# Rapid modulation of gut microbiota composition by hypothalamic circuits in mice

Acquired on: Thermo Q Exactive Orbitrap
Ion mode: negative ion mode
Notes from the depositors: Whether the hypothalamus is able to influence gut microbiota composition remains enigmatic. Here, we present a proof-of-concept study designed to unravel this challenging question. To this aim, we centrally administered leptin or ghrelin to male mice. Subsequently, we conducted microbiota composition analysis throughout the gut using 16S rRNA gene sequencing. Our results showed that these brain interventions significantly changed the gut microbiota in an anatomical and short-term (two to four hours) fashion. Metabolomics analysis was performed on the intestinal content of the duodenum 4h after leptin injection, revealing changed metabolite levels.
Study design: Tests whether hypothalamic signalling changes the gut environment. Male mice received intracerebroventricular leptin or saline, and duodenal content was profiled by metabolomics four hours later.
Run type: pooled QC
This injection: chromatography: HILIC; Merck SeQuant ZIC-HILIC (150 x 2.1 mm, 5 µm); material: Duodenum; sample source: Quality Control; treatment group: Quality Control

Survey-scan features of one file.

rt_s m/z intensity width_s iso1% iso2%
90 151.0411 1.5e5 26 - -
90 189.0779 1.2e5 36 - -
93 393.1943 3.5e5 13 29 -
93 175.0620 2.2e5 20 - -
93 395.2080 1.5e5 23 - -
93 136.0162 4.6e4 26 - -
97 353.0337 3.2e5 10 - -
97 383.2076 1.0e5 23 - -
97 399.2031 8.6e4 33 - -
97 397.2240 7.1e4 20 - -
100 263.0406 5.2e5 10 - -
100 385.1869 5.1e5 13 25 -
100 204.9818 4.7e5 10 - -
100 401.2186 4.5e5 23 21 -
100 261.0071 4.1e5 20 - -
100 469.2805 2.0e5 13 - -
100 144.9610 9.9e4 16 - -
103 426.1954 6.1e5 13 25 -
103 137.0369 4.1e5 13 - -
103 205.0359 4.0e5 20 - -
103 174.0782 1.8e5 20 - -
103 80.9655 1.6e5 13 - -
103 273.0372 1.5e5 23 - -
103 139.0082 1.2e5 13 - -
103 358.1696 1.0e5 20 - -
103 511.2722 8.2e4 16 - -
103 84.9436 5.0e4 23 - -
107 343.1763 5.9e5 10 - -
107 71.0139 4.1e5 17 - -
107 188.0936 3.9e5 13 - -
107 243.9680 3.2e5 23 - -
107 492.2781 2.2e5 13 - -
107 379.2126 2.1e5 23 29 -
107 84.0096 1.6e5 17 - -
107 377.1970 1.5e5 33 - -
107 346.1445 1.4e5 17 - -
107 411.2025 5.9e4 26 - -
110 159.0309 5.4e5 17 - -
110 133.0519 3.9e5 20 - -
110 374.1394 3.8e5 17 - -
110 171.0308 8.1e4 26 - -
113 413.1818 5.7e5 13 - -
113 366.1018 5.6e5 13 - -
113 389.0912 4.7e5 10 - -
113 629.3347 3.5e5 13 41 -
113 294.0462 3.5e5 13 - -
113 162.8402 3.2e5 16 - -
113 160.8429 2.8e5 16 - -
113 317.0335 2.6e5 13 - -
113 480.2789 2.5e5 13 - -
113 416.2111 2.4e5 13 - -
113 151.0443 2.0e5 10 - -
113 374.1641 1.7e5 13 - -
113 481.2820 1.6e5 13 - -
113 418.2274 1.5e5 16 - -
113 639.4123 1.3e5 13 - -
113 543.2626 1.2e5 13 - -
113 164.8372 1.1e5 20 - -
113 417.2136 1.1e5 13 - -
113 527.2675 1.1e5 26 - -
117 399.0392 6.6e5 13 - -
117 360.1487 3.6e5 13 - -
117 223.0095 3.1e5 13 - -
117 222.0119 2.8e5 13 - -
117 251.0595 2.3e5 43 - -
117 91.0303 1.9e5 17 - -
117 362.1641 1.9e5 20 - -
117 419.2294 7.3e4 30 - -
117 530.2856 5.6e4 43 - -
120 231.9923 6.6e5 13 - -
120 180.8798 5.7e5 16 - -
120 227.1041 3.5e5 10 - -
120 367.0867 3.2e5 20 - -
120 75.0088 3.1e5 13 - -
120 165.0428 1.5e5 20 - -
120 476.2470 9.8e4 13 - -
123 91.0013 6.3e5 53 - -
123 175.0257 5.6e5 20 - -
123 888.6816 4.0e5 10 45 -
123 127.0050 3.6e5 16 - -
123 291.0354 2.5e5 13 - -
123 385.0201 2.2e5 10 - -
123 247.0759 2.1e5 13 - -
123 287.0021 2.1e5 10 - -
123 235.0648 2.1e5 13 - -
123 157.0145 2.1e5 20 - -
123 101.0255 2.1e5 10 - -
123 427.2564 1.8e5 17 - -
123 469.2803 1.5e5 13 - -
123 90.9811 1.3e5 56 - -
123 378.1597 7.5e4 27 - -
126 478.3166 2.9e5 23 25 -
126 182.9979 2.9e5 63 - -
126 442.2306 2.6e5 13 - -
126 383.1715 2.0e5 13 - -
126 74.0249 1.7e5 10 - -
126 862.6651 1.7e5 17 - -
126 157.8732 1.3e5 23 - -
126 525.2521 1.3e5 13 - -
126 368.9363 1.2e5 13 - -
